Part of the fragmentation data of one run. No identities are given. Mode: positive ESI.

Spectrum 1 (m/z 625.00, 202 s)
537.118 3
495.241 3
365.157 4
363.162 7
351.189 2
350.187 15
349.373 4
349.183 100
347.122 3
287.056 5
255.084 3
245.137 3
222.149 6
191.082 3
156.066 3
133.086 2
121.089 13
120.081 2

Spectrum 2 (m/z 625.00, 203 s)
527.149 3
495.240 3
365.157 4
363.162 6
350.187 15
349.372 4
349.183 100
347.121 5
287.055 5
255.083 3
245.138 4
222.149 6
203.139 3
191.082 5
156.067 3
142.050 3
121.089 12
120.081 3

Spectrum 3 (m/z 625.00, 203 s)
527.150 3
495.240 2
365.158 4
363.162 6
350.187 16
349.373 4
349.183 100
347.121 9
287.056 5
255.084 3
245.137 4
222.149 6
203.139 4
191.082 8
156.067 3
133.087 3
121.089 12
120.081 3

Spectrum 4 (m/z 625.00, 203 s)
409.110 4
365.158 4
363.163 7
350.187 15
349.372 4
349.183 100
347.121 13
325.140 3
307.128 3
287.056 6
245.138 3
222.149 8
203.139 4
191.082 12
156.067 3
133.087 3
121.089 16
120.081 3

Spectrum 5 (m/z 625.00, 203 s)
409.111 4
365.157 4
363.163 11
350.187 16
349.372 4
349.183 100
348.124 3
347.121 18
325.140 3
307.128 4
305.157 3
287.056 6
222.149 10
203.139 3
191.082 16
133.086 3
121.089 21
120.081 3

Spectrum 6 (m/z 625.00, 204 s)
409.110 3
365.157 4
363.163 14
350.187 16
349.373 4
349.184 100
348.125 3
347.122 19
325.140 3
307.129 4
305.157 3
287.056 5
222.149 9
191.082 17
133.087 3
121.089 19
120.081 3
89.060 2

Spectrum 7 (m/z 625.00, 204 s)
481.132 3
445.162 2
365.157 5
363.162 13
350.188 12
349.184 100
348.125 3
347.121 18
325.140 3
307.129 4
305.157 3
287.055 4
222.149 6
191.082 17
133.087 4
121.089 12
120.081 2
89.060 3

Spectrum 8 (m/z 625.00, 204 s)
481.131 2
445.162 2
365.157 4
363.162 6
351.192 1
350.187 14
349.183 100
348.124 2
347.121 14
325.139 2
307.129 3
305.157 2
287.055 3
222.149 2
191.082 13
133.086 3
121.089 5
89.060 3

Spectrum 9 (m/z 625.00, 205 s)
481.132 1
445.161 1
365.157 3
363.163 3
351.188 1
350.188 12
349.183 100
348.125 2
347.122 14
325.139 2
307.129 3
287.055 3
255.084 1
192.085 1
191.082 11
133.086 2
121.088 2
89.060 2

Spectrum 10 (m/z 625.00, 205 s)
365.157 2
363.162 2
351.189 1
350.187 14
349.184 100
348.125 3
347.121 16
325.140 3
307.130 3
287.056 3
255.085 2
220.133 1
192.086 2
191.082 14
173.071 1
133.087 2
121.089 1
89.060 1

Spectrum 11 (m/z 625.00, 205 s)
365.157 4
350.187 14
349.373 3
349.184 100
348.125 8
347.122 51
325.140 8
307.129 10
287.056 9
255.084 4
245.138 3
243.089 3
220.134 4
192.140 3
192.085 5
191.082 38
175.087 3
173.071 3

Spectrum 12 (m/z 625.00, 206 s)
377.146 7
350.186 10
349.183 70
348.125 17
347.122 100
325.140 14
307.129 18
287.056 16
255.084 6
245.136 5
243.089 7
220.133 8
192.140 6
192.085 8
191.082 74
184.073 6
175.086 5
173.071 6

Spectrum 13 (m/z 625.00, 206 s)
394.231 4
377.146 4
349.183 15
348.125 16
347.122 100
325.140 12
307.129 16
287.056 11
243.087 5
220.134 6
192.140 4
192.085 8
191.082 63
184.074 4
175.087 5
173.072 6
147.091 4
145.076 4

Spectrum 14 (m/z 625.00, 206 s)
506.178 4
348.125 17
347.310 4
347.122 100
344.113 4
325.140 12
307.129 15
287.056 7
229.029 3
220.133 4
192.140 3
192.085 7
191.082 62
184.074 3
175.087 4
173.072 5
147.092 3
145.077 3

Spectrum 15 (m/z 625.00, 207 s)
506.680 3
506.178 6
363.094 3
348.125 18
347.310 4
347.122 100
344.113 4
325.140 11
307.129 15
287.056 5
220.133 3
192.139 3
192.085 7
191.082 60
175.087 4
173.072 5
147.092 3
145.077 3

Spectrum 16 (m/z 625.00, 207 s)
506.179 5
363.094 3
348.125 18
347.311 4
347.122 100
344.113 4
325.140 11
307.129 15
287.056 6
220.134 4
192.139 5
192.085 7
191.082 60
184.074 3
175.087 5
173.071 5
147.092 3
145.077 3

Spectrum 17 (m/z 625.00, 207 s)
394.231 4
348.125 16
347.122 100
344.113 3
325.140 12
307.129 16
300.111 4
287.056 11
220.133 8
216.088 3
192.139 9
192.085 8
191.082 63
184.073 4
175.087 5
173.072 5
147.092 4
121.089 3

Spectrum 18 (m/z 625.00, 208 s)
539.269 7
394.231 10
348.125 16
347.121 100
325.140 14
307.129 17
300.109 6
287.056 27
220.133 14
219.099 6
216.088 7
206.154 7
192.139 14
192.085 7
191.082 70
184.073 11
136.076 7
121.090 8

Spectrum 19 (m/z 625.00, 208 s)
539.268 20
433.204 18
394.232 31
348.125 17
347.122 100
325.142 17
307.129 21
287.056 82
220.133 22
219.098 13
218.155 16
206.155 18
192.140 21
191.082 80
184.074 28
156.067 14
121.090 26
91.055 15

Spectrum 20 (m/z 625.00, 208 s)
553.249 15
539.268 23
433.204 23
394.231 39
347.122 35
288.059 16
287.110 16
287.056 100
279.094 15
275.147 17
222.150 16
219.099 16
218.154 23
206.155 16
191.081 32
184.074 36
121.089 32
120.081 15

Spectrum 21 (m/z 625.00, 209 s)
553.248 11
539.267 20
433.205 19
394.231 36
375.132 13
288.059 15
287.110 16
287.056 100
279.095 12
275.147 12
222.150 13
219.098 12
218.154 15
201.048 11
191.081 11
184.074 39
121.089 28
84.960 11

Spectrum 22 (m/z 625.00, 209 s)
553.245 8
539.267 15
433.205 18
394.231 30
375.130 8
288.059 15
287.110 17
287.056 100
279.095 9
222.150 10
219.099 8
218.155 8
184.074 45
156.068 8
146.060 8
121.089 23
91.055 8
84.960 9

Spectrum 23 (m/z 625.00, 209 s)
553.247 6
539.268 12
433.205 17
395.234 7
394.232 35
288.060 16
287.110 16
287.056 100
279.095 7
222.150 8
219.099 8
201.048 7
184.074 42
146.061 7
121.089 18
120.082 7
91.055 7
84.960 7

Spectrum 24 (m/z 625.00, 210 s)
553.248 7
539.268 11
433.205 17
395.234 9
394.232 45
288.059 15
287.109 18
287.056 100
279.095 6
219.098 6
202.072 6
201.049 6
184.074 32
156.066 6
121.089 12
120.081 6
91.054 7
84.960 6

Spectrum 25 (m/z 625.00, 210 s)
553.248 7
539.268 12
439.158 8
433.204 19
395.235 10
394.231 51
288.060 16
287.110 20
287.056 100
279.094 7
219.098 7
202.071 6
201.048 7
184.074 23
156.066 7
121.089 10
91.055 7
84.960 7

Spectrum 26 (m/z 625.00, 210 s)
553.249 8
539.267 14
512.175 9
439.159 14
433.204 22
395.234 9
394.232 45
288.060 16
287.110 22
287.056 100
279.095 7
219.098 9
201.048 7
184.074 14
156.067 7
121.089 9
91.055 8
84.960 7

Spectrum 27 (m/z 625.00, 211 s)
567.129 8
553.247 7
539.268 16
539.174 8
512.175 16
439.158 13
433.205 24
394.231 36
288.059 15
287.110 22
287.056 100
279.094 10
219.097 8
184.074 11
183.040 7
156.066 8
121.089 7
91.054 9

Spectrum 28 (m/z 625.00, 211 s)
567.130 11
553.247 9
539.267 17
539.174 10
512.175 20
439.158 10
433.204 24
394.231 34
386.144 9
288.060 15
287.110 27
287.056 100
279.095 10
219.098 9
201.048 10
184.074 10
156.066 9
91.055 11

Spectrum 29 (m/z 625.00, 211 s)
567.129 11
553.246 11
539.268 20
512.174 18
433.204 26
394.231 39
288.060 15
287.110 36
287.056 100
279.094 11
219.098 11
202.071 10
201.047 10
184.074 10
162.042 10
156.067 12
91.055 12
84.960 11

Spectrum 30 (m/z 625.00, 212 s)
553.247 12
539.267 22
512.174 11
433.204 37
394.231 42
331.137 9
288.059 15
287.111 49
287.056 100
279.096 10
219.098 12
202.072 10
201.049 11
184.075 10
162.042 11
156.067 14
91.055 16
84.960 10

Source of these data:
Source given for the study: cover crops
Method: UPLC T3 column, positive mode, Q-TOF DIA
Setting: hydroponic
Material: root exudate
Title: CoverCrop RootExudates LCMS/MS DIA
